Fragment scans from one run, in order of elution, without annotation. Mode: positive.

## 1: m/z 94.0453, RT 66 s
strong (>30%): 71.030
medium (5-30%): 67.055 72.028 80.035
weak (<5%): 53.039 53.998 55.055 57.034 62.024 81.034

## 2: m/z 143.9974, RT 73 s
strong (>30%): 79.018 88.023
medium (5-30%): 56.965 70.013 81.015 84.960 121.967 122.020
weak (<5%): 62.930 90.020 91.028 102.971 120.024

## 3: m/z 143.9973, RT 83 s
strong (>30%): 121.967
medium (5-30%): 62.930 81.015 84.960 90.020 103.956 122.020 123.965
weak (<5%): 60.958 64.928 72.009 80.016 81.070 102.971 105.954 122.970

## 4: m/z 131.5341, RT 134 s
strong (>30%): 87.004 88.004 97.010 113.964
medium (5-30%): 77.999 79.018 88.023 89.002 96.010 98.007 110.020 111.021 115.964 117.960
weak (<5%): 56.965 60.045 72.937 94.012 97.029 99.014 100.014 112.018 116.972

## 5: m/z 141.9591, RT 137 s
strong (>30%): 79.018
medium (5-30%): 56.965 70.013 88.023
weak (<5%): 102.034

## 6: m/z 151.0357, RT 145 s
strong (>30%): 87.004 88.004 88.023
medium (5-30%): 56.965 77.999 79.018 89.002 96.010 97.010 97.029 99.014 110.020 111.021 113.964 115.965 131.975
weak (<5%): 60.045 86.007 86.026 89.060 95.031 98.008 98.014 100.014 100.025 111.040 111.969 112.018 128.020 133.975 138.981

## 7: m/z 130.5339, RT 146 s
strong (>30%): 87.004 113.964
medium (5-30%): 77.999 79.018 88.023 96.009 110.020 112.967
weak (<5%): 56.965 60.045 88.004 97.010 97.029 98.014 99.014

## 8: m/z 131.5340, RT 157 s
strong (>30%): 87.004 113.964
medium (5-30%): 77.999 79.018 88.004 88.023 96.009 110.020
weak (<5%): 56.965 60.045 89.002 97.010 97.029 99.014

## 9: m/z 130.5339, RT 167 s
strong (>30%): 87.004 113.964
medium (5-30%): 77.999 88.004 88.023 96.010 110.020 112.967
weak (<5%): 79.018 97.010 97.029 98.014 99.014

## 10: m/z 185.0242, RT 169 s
strong (>30%): 84.960
medium (5-30%): 102.971 120.981 121.967 125.987 143.997 162.008 163.115
weak (<5%): 58.066 79.021 93.037 114.957 116.972 132.968 134.013 144.983 167.013

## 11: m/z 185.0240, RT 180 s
strong (>30%): 84.960
medium (5-30%): 102.971 120.981 121.967 125.987 143.997 162.008 163.115
weak (<5%): 58.066 61.011 72.081 79.021 93.037 95.016 114.957 116.972 132.967 144.983 167.013

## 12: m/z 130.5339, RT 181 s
strong (>30%): 87.004 113.964
medium (5-30%): 77.999 88.023 96.010 98.014 110.020 112.967
weak (<5%): 79.018 88.004 99.014

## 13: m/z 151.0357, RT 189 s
strong (>30%): 88.004 111.020 128.020
medium (5-30%): 78.999 79.018 87.004 88.023 89.002 97.010 100.014 100.024 105.003 112.018 115.964 133.975 138.981 151.036
weak (<5%): 98.007 98.014 100.011 110.009 110.020 112.967 113.964 117.960 118.035 123.041 129.020 130.017 146.030

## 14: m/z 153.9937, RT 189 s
strong (>30%): 71.941 89.002 98.008 112.018 112.967
medium (5-30%): 72.938 79.997 90.001 91.001 99.006 101.012 102.022 113.017 113.964 114.017 117.960 119.958 130.017 130.978 135.971 140.976
weak (<5%): 89.951 100.006 100.014 102.011 107.001 110.018 118.968 120.033 131.975 137.968 142.974 148.028 153.994

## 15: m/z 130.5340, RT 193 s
strong (>30%): 87.004 88.004 97.010 112.967
medium (5-30%): 77.999 79.018 89.002 89.008 98.007 98.014 111.021 113.964 115.964
weak (<5%): 56.965 71.941 74.998 78.999 95.012 100.011 100.014 110.020 112.018 116.972 117.960

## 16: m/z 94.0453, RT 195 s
strong (>30%): 71.030
medium (5-30%): 53.998 54.034 72.028 80.035
weak (<5%): 62.024 67.055 72.032 81.033 83.038 94.045

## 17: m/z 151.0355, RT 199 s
strong (>30%): 87.004 88.004 88.023 97.010 111.021 113.964
medium (5-30%): 77.999 78.999 79.018 89.002 96.009 97.029 98.007 98.014 99.014 100.014 110.020 112.018 115.965 128.020 131.975 133.975 138.981
weak (<5%): 56.965 60.045 86.007 89.060 95.031 100.011 100.025 109.020 112.967 116.972 120.026 123.045

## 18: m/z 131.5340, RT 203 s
strong (>30%): 87.004 113.964
medium (5-30%): 77.999 79.018 88.004 88.024 89.002 96.010 97.010 110.020
weak (<5%): 56.965 60.045 72.938 97.029 98.008 99.014 111.021 115.965

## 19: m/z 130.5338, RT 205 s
strong (>30%): 87.004 113.964
medium (5-30%): 77.999 88.004 88.023 96.010 97.010 98.014 110.020 112.967
weak (<5%): 79.018 86.007 89.002 94.012 97.029 99.014 111.021 115.965

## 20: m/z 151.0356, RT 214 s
strong (>30%): 87.004 88.004 88.023 97.010 111.021
medium (5-30%): 77.999 79.018 89.002 96.009 97.029 98.007 98.014 99.014 100.014 110.020 112.018 113.964 115.964 131.975 133.975 138.981
weak (<5%): 56.965 60.045 78.999 89.060 95.049 100.011 100.024 106.015 110.072 112.967 116.972 117.960 123.044 128.020

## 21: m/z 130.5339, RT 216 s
strong (>30%): 87.004 113.964
medium (5-30%): 77.999 88.004 88.023 96.009 97.010 98.014 110.020 112.967
weak (<5%): 79.018 86.007 89.002 99.014 115.965

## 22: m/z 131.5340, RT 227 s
strong (>30%): 87.004 113.964
medium (5-30%): 77.999 88.004 88.024 89.002 96.009 97.010 110.020
weak (<5%): 56.965 79.018 97.029 98.007 99.014 111.021 115.965

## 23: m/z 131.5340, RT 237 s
strong (>30%): 87.004 113.964
medium (5-30%): 77.999 88.004 88.024 89.002 96.009 97.010 110.020
weak (<5%): 60.045 79.018 97.029 98.007 99.014 115.965

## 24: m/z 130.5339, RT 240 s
strong (>30%): 87.004 113.964
medium (5-30%): 77.999 88.004 88.023 96.009 98.014 110.020 112.967
weak (<5%): 79.018 97.010 99.014 111.020

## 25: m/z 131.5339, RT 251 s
strong (>30%): 87.004 113.964
medium (5-30%): 77.999 88.004 88.024 96.009 110.020
weak (<5%): 79.018 89.002 97.010 97.029 99.014 111.021

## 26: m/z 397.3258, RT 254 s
strong (>30%): 379.314 380.317 397.325
medium (5-30%): 379.229
weak (<5%): 69.045 381.316

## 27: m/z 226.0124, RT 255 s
strong (>30%): 91.054
medium (5-30%): 84.960 92.058 114.957 143.997 148.076 161.970 162.008 163.941 181.102 185.024
weak (<5%): 57.070 81.070 95.086 102.971 115.964 116.972 128.951 132.967 139.988 140.996 143.959 146.962 163.965 180.018 181.951 184.986 186.957

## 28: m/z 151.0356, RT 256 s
strong (>30%): 87.004 88.023 110.020 113.964
medium (5-30%): 77.999 79.018 88.004 96.009 97.010 97.029 99.014 111.021 112.018 131.975
weak (<5%): 89.002 94.012 98.014 100.014 110.072 112.967 115.964 133.975 138.981

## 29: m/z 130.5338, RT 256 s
strong (>30%): 87.004 113.964
medium (5-30%): 77.999 88.023 96.009 98.014 110.020 112.967
weak (<5%): 79.018 88.004 94.012 97.010 99.014

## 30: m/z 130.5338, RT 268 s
strong (>30%): 87.004 113.964
medium (5-30%): 77.999 96.009 98.014 110.020 112.967
weak (<5%): 88.004 88.023 97.010 99.014

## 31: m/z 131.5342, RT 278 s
strong (>30%): 87.004 113.964
medium (5-30%): 77.999 88.004 88.024 89.002 96.009 97.010 110.020
weak (<5%): 79.018 98.007 99.014 111.020 115.965

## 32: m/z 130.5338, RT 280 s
strong (>30%): 87.004 113.964
medium (5-30%): 72.081 77.999 88.004 88.023 96.009 98.014 110.020 112.967
weak (<5%): 59.061 85.076 94.012 97.010 99.014 111.021

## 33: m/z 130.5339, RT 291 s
strong (>30%): 87.004 113.964
medium (5-30%): 77.999 88.004 96.010 98.014 110.020 112.967
weak (<5%): 88.023 97.010 99.014

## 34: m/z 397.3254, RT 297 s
strong (>30%): 379.315 380.317
medium (5-30%): 397.325
weak (<5%): 381.315

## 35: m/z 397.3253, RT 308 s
strong (>30%): 379.314 380.317
medium (5-30%): 296.295 397.325
weak (<5%): 381.315

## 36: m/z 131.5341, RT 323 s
strong (>30%): 87.004 110.020 113.964
medium (5-30%): 77.999 88.004 89.002 96.010 97.010 99.014 111.021
weak (<5%): 88.022 98.007 112.018 115.965

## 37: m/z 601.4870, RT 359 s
strong (>30%): 214.987 229.002
medium (5-30%): 197.013 198.992 213.007 215.986 230.001 230.981 230.998 232.997 236.023 238.002 247.013 248.992 252.018 267.090 281.106 283.086 601.488
weak (<5%): 57.070 71.086 81.070 89.060 95.086 109.102 198.012 210.991 214.007 222.007 231.017 233.996 248.012 253.018 297.101 299.080 447.348

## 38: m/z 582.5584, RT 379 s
strong (>30%): 281.296 282.280 295.275 296.259 551.517
medium (5-30%): 283.283 297.262 299.306 300.309 313.285 314.289 552.520
weak (<5%): 57.070 69.070 71.086 89.060 95.086 109.102 553.526

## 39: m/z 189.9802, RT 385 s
strong (>30%): 121.967 123.965 144.983
medium (5-30%): 103.956 107.061 146.981 148.087 149.072 149.083 150.067 173.083
weak (<5%): 62.930 67.029 105.954 108.056 108.905 149.931 172.087 174.066 174.078

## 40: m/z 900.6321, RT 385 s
strong (>30%): 91.058 229.002 433.299 434.301
medium (5-30%): 73.047 93.037 105.073 114.074 147.121 161.136 167.056 170.136 197.013 198.992 213.007 214.987 230.001 230.981 232.997 240.984 247.012 252.018 254.963 255.000 256.979 267.090 268.979 281.106 283.085 297.101 299.080 325.078 339.093 409.172 509.300 579.376

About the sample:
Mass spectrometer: Q-Exactive
Run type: blank
Study: assorted dataset
